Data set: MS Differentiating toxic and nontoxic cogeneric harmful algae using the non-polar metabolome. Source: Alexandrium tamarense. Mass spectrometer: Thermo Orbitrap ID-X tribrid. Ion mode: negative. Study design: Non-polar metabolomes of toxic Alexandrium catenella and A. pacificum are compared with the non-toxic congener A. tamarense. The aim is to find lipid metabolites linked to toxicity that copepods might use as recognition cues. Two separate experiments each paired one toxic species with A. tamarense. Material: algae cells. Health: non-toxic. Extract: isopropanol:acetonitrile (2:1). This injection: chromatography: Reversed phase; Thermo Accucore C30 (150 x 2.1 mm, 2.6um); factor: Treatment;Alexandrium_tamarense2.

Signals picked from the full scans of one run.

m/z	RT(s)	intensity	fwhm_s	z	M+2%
1037.240	173	1.6e5	4	-	-
806.917	173	1.4e5	4	-	-
641.417	173	1.3e5	7	-	-
1850.200	173	1.3e5	5	-	-
820.122	173	1.1e5	4	-	-
405.071	173	1.0e5	5	-	-
860.550	173	9.7e4	12	-	-
724.501	173	5.5e5	4	1	-
761.488	173	4.1e5	4	1	-
925.463	173	3.1e5	3	1	-
911.586	173	3.0e5	4	1	-
565.483	173	2.8e5	8	-	-
425.364	173	2.6e5	11	1	-
716.451	173	2.1e5	3	1	-
740.532	173	1.9e5	3	-	-
785.428	173	1.5e5	4	-	-
945.480	173	9.9e4	5	-	-
580.339	174	5.9e5	3	1	-
680.511	174	4.2e5	4	1	-
703.456	174	3.8e5	7	1	19
589.447	174	3.5e5	4	-	-
796.468	174	3.4e5	4	1	-
750.477	174	3.3e5	4	1	-
667.479	174	2.2e5	6	1	-
783.506	174	2.0e5	4	-	-
669.458	174	2.0e5	4	-	-
941.632	174	1.6e5	5	-	-
679.396	174	1.5e5	6	1	-
637.541	174	1.5e5	9	-	-
596.497	174	1.3e5	13	-	-
451.380	174	1.2e5	3	-	-
735.505	174	1.2e5	4	-	-
677.440	174	1.2e5	6	-	-
883.554	174	1.1e5	3	-	-
747.484	174	6.1e5	7	1	-
539.469	174	3.3e5	5	1	-
662.464	174	2.1e5	3	-	-
672.461	174	1.7e5	5	-	-
803.197	174	1.5e5	4	-	-
853.457	174	1.5e5	6	1	-
735.448	174	1.4e5	4	-	-
792.488	174	1.4e5	3	-	-
649.541	174	1.3e5	19	-	-
826.476	174	1.2e5	3	-	-
610.513	174	1.1e5	3	-	-
844.562	174	1.1e5	3	-	-
637.386	175	5.3e5	4	1	-
1027.564	175	4.4e5	4	1	-
680.474	175	3.3e5	7	1	-
950.600	175	2.3e5	4	1	-
748.462	175	1.9e5	4	-	-
687.448	175	1.2e5	6	-	-
1939.133	175	1.1e5	2	-	-
824.516	175	1.0e5	4	-	-
861.469	175	9.7e4	3	-	-
625.385	176	5.9e5	4	1	-
663.448	176	2.9e5	9	-	-
787.467	176	2.6e5	4	1	-
655.413	176	2.3e5	4	1	-
487.395	176	1.9e5	3	-	-
789.537	176	1.7e5	4	-	-
794.452	176	1.6e5	3	-	-
701.440	176	1.5e5	18	-	-
678.435	176	1.4e5	3	-	-
566.487	176	1.4e5	10	-	-
276.992	176	1.2e5	2	-	-
715.479	176	1.2e5	7	-	-
1749.050	176	1.1e5	3	-	-
975.533	176	1.0e5	11	-	-
711.423	176	1.3e5	9	-	-
927.533	176	1.2e5	3	-	-
710.503	176	1.1e5	3	-	-
867.559	177	6.1e5	5	1	17
1047.551	177	4.2e5	3	1	19
299.099	177	2.9e5	12	-	-
830.429	177	1.6e5	5	-	-
871.508	177	1.4e5	3	2	-
969.536	177	1.2e5	3	-	-
823.569	177	6.4e5	4	1	13
732.467	177	4.3e5	4	1	-
595.494	177	3.2e5	7	-	-
654.450	177	3.2e5	3	1	-
1002.689	177	3.0e5	4	1	30
689.500	177	2.8e5	4	1	-
560.398	177	2.8e5	3	1	-
895.590	177	2.6e5	4	1	-
678.495	177	2.2e5	8	1	-
403.346	177	2.1e5	3	-	-
579.499	177	2.1e5	15	1	-
481.363	177	1.7e5	3	-	-
770.543	177	1.5e5	3	-	-
865.543	177	1.2e5	5	-	-
453.359	177	1.2e5	6	-	-
487.020	177	1.2e5	4	-	-
712.500	177	1.2e5	3	-	-
577.483	177	1.1e5	7	-	-
824.488	177	1.1e5	2	-	-
462.359	178	6.0e5	6	1	-
523.474	178	6.0e5	11	1	-
565.447	178	5.3e5	3	1	-
705.429	178	3.5e5	4	1	37
623.452	178	3.2e5	4	-	-
527.353	178	3.0e5	4	-	-
467.448	178	1.7e5	5	-	-
749.451	178	1.5e5	3	-	-
787.520	178	1.5e5	8	-	-
794.489	178	1.4e5	6	-	-
809.488	178	1.0e5	6	-	-
883.483	178	5.5e5	3	1	-
827.496	178	3.6e5	4	1	-
806.564	178	3.4e5	4	1	-
805.467	178	2.1e5	3	1	35
1255.670	178	2.1e5	4	1	-
853.580	178	1.9e5	4	1	-
736.498	178	1.7e5	3	-	-
764.493	178	1.3e5	2	1	-
156.981	178	9.9e4	4	-	-
665.417	179	3.2e5	4	1	-
686.477	179	2.8e5	5	-	-
810.483	179	2.1e5	3	1	-
691.479	179	2.0e5	8	1	-
1609.993	179	1.9e5	3	1	64
537.490	179	2.8e5	7	1	-
591.463	179	1.9e5	4	-	-
795.493	179	1.3e5	7	-	-
553.483	180	3.7e5	11	1	-
814.548	180	2.6e5	3	1	-
856.485	180	2.4e5	4	1	-
913.601	180	2.1e5	7	1	-
465.396	180	2.0e5	13	-	-
658.482	180	1.7e5	4	1	-
793.490	180	1.5e5	4	-	-
568.502	180	1.1e5	4	-	-
535.474	181	5.4e5	4	1	-
170.833	181	5.2e5	2	-	-
618.458	181	4.0e5	4	1	-
1631.981	181	3.6e5	3	1	-
168.836	181	3.5e5	3	-	-
1824.077	181	2.5e5	3	1	63
346.177	181	2.2e5	4	-	-
174.829	181	1.6e5	3	-	-
586.414	181	1.4e5	4	-	-
1822.067	181	1.3e5	2	1	-
740.459	181	1.0e5	9	-	-
1701.980	181	9.8e4	3	1	-
1732.013	181	3.9e5	3	1	82
172.830	181	3.6e5	3	-	-
195.811	181	3.3e5	2	-	-
940.513	181	2.9e5	4	1	-
828.518	181	2.9e5	4	1	-
199.805	181	2.2e5	2	-	-
1097.568	181	1.8e5	6	1	-
589.447	181	1.7e5	4	-	-
651.484	181	1.6e5	6	-	-
172.832	181	1.2e5	2	-	-
835.501	181	1.1e5	4	-	-
851.495	182	5.7e5	4	1	14
197.808	182	4.5e5	2	-	-
741.495	182	2.7e5	6	-	-
383.353	182	1.8e5	7	-	-
865.492	182	1.2e5	4	-	-
1772.117	182	1.1e5	2	-	-
709.490	182	1.0e5	11	-	-
200.859	182	9.7e4	4	-	-
1051.255	182	2.2e5	4	1	-
821.493	182	2.2e5	5	2	-
341.145	182	9.7e4	8	-	-
967.665	183	3.1e5	5	1	32
859.546	183	1.8e5	7	-	-
905.471	183	1.2e5	4	-	-
897.570	183	5.5e5	7	1	14
931.689	183	4.4e5	4	-	-
846.574	183	3.1e5	3	1	17
812.471	183	1.8e5	5	-	-
1044.603	183	1.4e5	3	-	-
957.636	183	1.4e5	4	-	-
803.496	183	1.3e5	2	-	-
771.484	183	1.3e5	3	-	-
929.549	183	1.0e5	4	-	-
791.502	184	1.3e5	3	-	-
1071.633	184	1.2e5	4	-	-
575.468	184	1.2e5	3	-	-
750.514	184	1.2e5	5	-	-
684.477	184	1.0e5	4	-	-
781.478	184	5.5e5	4	1	-
505.333	184	3.4e5	6	1	-
883.483	184	3.1e5	3	1	-
797.452	184	3.0e5	4	1	-
837.585	184	2.0e5	6	1	-
958.567	184	2.0e5	3	1	-
802.548	184	1.8e5	4	-	-
903.472	184	1.4e5	2	-	-
921.658	184	9.8e4	7	-	-
764.436	185	6.3e5	3	1	30
932.692	185	2.5e5	5	1	-
666.495	185	2.4e5	5	-	-
929.473	185	2.0e5	4	1	-
715.455	185	1.7e5	3	-	-
688.474	185	1.5e5	3	-	-
803.441	185	1.5e5	4	1	-
1072.519	185	1.5e5	4	1	-
780.472	185	1.3e5	4	-	-
816.450	185	1.2e5	4	-	-
945.472	185	1.1e5	3	-	-
704.495	185	6.0e5	4	1	-
686.477	185	3.6e5	3	-	-
678.495	185	3.2e5	4	1	-
792.473	185	2.7e5	3	1	-
567.499	185	2.6e5	6	-	-
159.975	185	2.5e5	4	-	-
567.463	185	1.9e5	3	-	-
668.466	185	1.9e5	2	-	-
619.437	185	1.9e5	3	-	-
479.448	185	1.8e5	5	1	-
502.355	185	1.8e5	3	-	-
716.488	185	1.6e5	5	-	-
704.469	185	1.4e5	4	-	-
805.466	185	1.3e5	3	1	-
800.455	185	1.3e5	4	-	-
927.617	185	1.2e5	3	-	-
156.981	185	1.1e5	6	-	-
663.401	185	1.1e5	2	-	-
814.530	185	1.1e5	4	-	-
463.023	185	1.1e5	15	-	-
483.009	185	9.9e4	30	-	-
475.359	185	9.9e4	4	-	-
509.459	186	4.0e5	7	1	-
384.189	186	3.3e5	3	-	-
672.498	186	3.2e5	3	1	34
283.265	186	2.9e5	4	-	-
855.595	186	2.6e5	4	1	-
816.481	186	2.5e5	3	1	-
705.472	186	1.8e5	12	-	-
612.430	186	1.8e5	4	-	-
381.195	186	1.5e5	3	-	-
692.443	186	1.5e5	2	-	-
792.515	186	1.4e5	4	-	-
419.032	186	1.3e5	9	-	-
699.516	186	1.2e5	3	-	-
669.495	186	1.1e5	17	-	-
760.454	187	4.3e5	3	1	-
796.504	187	4.0e5	3	1	-
788.486	187	3.1e5	3	-	-
702.472	187	2.4e5	5	-	-
953.494	187	2.2e5	3	1	-
1543.056	187	2.2e5	3	1	62
861.514	187	1.8e5	4	-	-
648.484	187	1.7e5	5	-	-
791.511	187	1.6e5	7	-	-
744.460	187	1.5e5	3	-	-
867.507	187	1.5e5	2	-	-
729.516	187	1.2e5	7	-	-
684.505	187	1.1e5	3	-	-
351.008	187	1.1e5	18	-	-
795.506	187	1.1e5	4	-	-
605.398	187	1.0e5	7	-	-
226.995	187	9.8e4	19	-	-
669.452	187	3.3e5	4	1	-
896.517	187	3.2e5	3	1	-
840.568	187	2.7e5	7	-	-
1253.773	187	2.5e5	4	-	-
1673.101	187	2.2e5	2	1	75
471.400	187	1.8e5	3	-	-
778.457	187	1.4e5	5	-	-
685.444	187	1.2e5	2	-	-
515.016	187	1.1e5	23	-	-
679.456	187	1.0e5	3	-	-
749.569	187	1.0e5	3	-	-
173.435	188	2.0e5	13	-	-
231.932	188	1.5e5	9	-	-
1707.016	188	1.3e5	4	-	-
549.490	188	1.1e5	8	-	-
939.530	188	6.1e5	4	1	26
662.446	188	5.7e5	4	-	-
703.456	188	3.9e5	7	1	29
763.389	188	3.5e5	2	1	-
813.483	189	6.4e5	4	1	-
839.564	189	5.9e5	7	-	-
663.448	189	4.6e5	7	1	-
1031.595	189	2.7e5	4	1	-
729.471	189	1.8e5	5	1	-
1254.776	189	1.6e5	4	-	-
920.647	189	1.5e5	5	-	-
796.462	189	1.5e5	3	-	-
717.494	189	1.2e5	7	-	-
455.353	189	1.1e5	4	-	-
399.009	189	9.6e4	14	-	-
168.836	189	5.1e5	3	-	-
673.468	189	3.6e5	10	1	-
1055.596	189	3.5e5	3	1	-
172.830	189	3.5e5	3	-	-
696.542	189	2.0e5	5	-	-
743.558	189	1.1e5	6	-	-
741.495	190	4.4e5	6	1	12
495.370	190	1.9e5	3	-	-
625.468	190	9.8e4	6	-	-
170.833	190	6.5e5	4	-	-
1527.943	190	5.7e5	3	1	49
593.515	190	5.1e5	4	1	-
641.478	190	5.0e5	3	1	-
692.421	190	2.5e5	3	-	-
887.532	190	2.4e5	4	1	-
172.832	190	1.9e5	3	-	-
766.547	190	1.8e5	3	1	-
728.459	190	1.8e5	3	-	-
651.557	190	1.7e5	8	1	-
397.369	190	1.5e5	7	-	-
1253.825	190	1.5e5	3	1	-
481.427	190	1.5e5	3	-	-
863.392	190	1.4e5	2	-	-
680.511	190	1.4e5	6	-	-
493.427	190	1.2e5	6	-	-
665.572	190	1.1e5	7	-	-
1584.985	190	1.0e5	3	-	-
709.490	190	9.8e4	3	-	-
255.233	190	9.7e4	9	-	-
665.463	191	6.4e5	4	1	11
195.811	191	6.1e5	3	-	-
1535.981	191	4.9e5	3	1	50
199.805	191	3.7e5	3	-	-
733.574	191	2.1e5	3	1	-
174.829	191	1.9e5	3	-	-
577.483	191	1.6e5	3	-	-
899.442	191	1.4e5	3	-	-
607.530	191	1.3e5	3	-	-
634.468	191	1.3e5	4	-	-
453.395	191	1.2e5	4	-	-
411.384	191	1.1e5	4	-	-
581.515	191	1.1e5	3	-	-
769.465	191	1.1e5	8	-	-
647.453	191	9.6e4	6	-	-
711.505	192	3.0e5	7	1	-
1143.633	192	2.6e5	4	1	-
691.479	192	2.1e5	7	-	-
955.564	192	2.1e5	4	1	-
1763.074	192	1.6e5	2	-	-
911.585	192	1.3e5	4	-	-
479.411	192	1.2e5	15	-	-
358.994	192	1.1e5	18	-	-
981.580	192	4.6e5	3	1	-
600.430	192	3.8e5	5	1	-
807.482	192	3.3e5	3	1	28
931.489	192	2.2e5	2	1	-
485.433	192	1.7e5	4	-	-
789.483	192	1.0e5	3	-	-
885.499	193	5.8e5	4	1	14
877.216	193	3.0e5	3	1	40
1635.065	193	2.4e5	3	1	50
1111.589	193	1.8e5	5	1	-
1689.108	193	2.4e5	4	1	91
772.558	193	1.6e5	4	1	-
734.483	193	1.4e5	3	-	-
766.483	193	1.3e5	3	1	101
638.446	193	1.3e5	6	-	-
997.590	193	1.2e5	4	-	-
754.464	193	1.1e5	5	-	-
1915.199	194	3.1e5	3	1	75
173.436	194	1.4e5	9	-	-
837.516	194	4.0e5	4	1	20
906.567	194	3.5e5	4	1	27
1065.271	194	2.6e5	4	1	-
740.532	194	2.5e5	5	1	-
931.688	194	2.2e5	3	1	-
788.486	194	1.6e5	4	-	-
459.328	194	1.0e5	6	-	-
984.583	195	6.1e5	4	1	26
828.548	195	4.0e5	3	1	-
931.564	195	3.4e5	4	1	22
731.558	195	2.5e5	4	1	-
743.510	195	1.5e5	3	-	-
662.464	195	1.2e5	3	-	-
739.479	195	1.1e5	6	-	-
753.471	195	3.4e5	7	1	-
751.467	195	2.2e5	3	1	-
849.549	195	1.3e5	4	1	-
691.455	196	5.1e5	5	-	-
1739.124	196	1.1e5	3	1	68
1034.526	196	1.0e5	4	-	-
839.498	197	5.9e5	5	-	-
791.488	197	6.6e5	6	1	-
1639.093	198	3.5e5	4	1	61
857.498	198	1.4e5	6	1	-
679.588	198	1.3e5	4	-	-
756.542	198	1.2e5	4	1	-
716.532	198	5.9e5	4	1	11
1422.993	198	3.7e5	3	1	43
935.514	198	3.4e5	5	1	-
806.535	198	3.2e5	6	1	31
840.502	198	3.0e5	6	-	-
743.511	198	2.7e5	4	1	-
692.459	198	1.8e5	5	-	-
523.438	198	1.6e5	4	-	-
609.427	198	1.3e5	3	-	-
1257.856	198	1.3e5	3	1	-
772.490	198	1.2e5	5	-	-
834.557	198	1.0e5	7	-	-
831.538	199	4.1e5	5	1	-
705.471	199	2.7e5	4	1	30
688.462	199	2.4e5	3	-	-
745.466	199	1.6e5	4	-	-
